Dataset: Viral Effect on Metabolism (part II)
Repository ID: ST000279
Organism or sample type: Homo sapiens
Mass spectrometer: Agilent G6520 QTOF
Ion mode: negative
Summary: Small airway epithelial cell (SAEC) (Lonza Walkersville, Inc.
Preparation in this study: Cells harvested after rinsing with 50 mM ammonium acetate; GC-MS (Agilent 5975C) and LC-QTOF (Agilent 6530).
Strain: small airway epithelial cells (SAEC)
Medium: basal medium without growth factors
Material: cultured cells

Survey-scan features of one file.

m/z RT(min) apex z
365.234 17.42 1.9e3 -
474.284 17.42 1.4e3 -
262.074 17.42 1.1e3 -
445.289 17.44 1.4e3 -
325.026 17.44 1.3e3 -
625.395 17.44 1.1e3 -
199.170 17.44 1.1e3 -
220.064 17.45 1.1e3 -
304.077 17.47 2.3e3 -
583.347 17.47 1.7e3 -
499.278 17.47 1.2e3 -
186.995 17.49 1.9e3 -
180.994 17.49 1.3e3 -
417.269 17.50 1.5e3 -
186.991 17.52 1.7e3 -
423.274 17.52 1.5e3 -
220.889 17.52 1.4e3 -
515.284 17.52 1.2e3 -
591.335 17.54 1.6e3 -
263.037 17.54 1.3e3 -
215.036 17.54 1.2e3 -
291.213 17.54 1.2e3 -
271.029 17.55 1.9e3 -
275.106 17.55 1.5e3 -
237.092 17.55 1.2e3 -
460.304 17.55 1.2e3 -
176.930 17.57 1.3e3 -
61.989 17.57 1.2e3 -
284.267 17.59 2.3e3 -
419.271 17.59 1.4e3 -
351.094 17.60 1.1e3 -
489.280 17.62 2.7e3 -
463.291 17.62 2.3e3 -
287.219 17.62 1.2e3 -
448.270 17.64 2.0e3 -
431.272 17.64 1.1e3 -
495.276 17.64 1.1e3 -
347.211 17.65 1.6e3 -
404.232 17.65 1.1e3 -
255.025 17.67 1.6e3 -
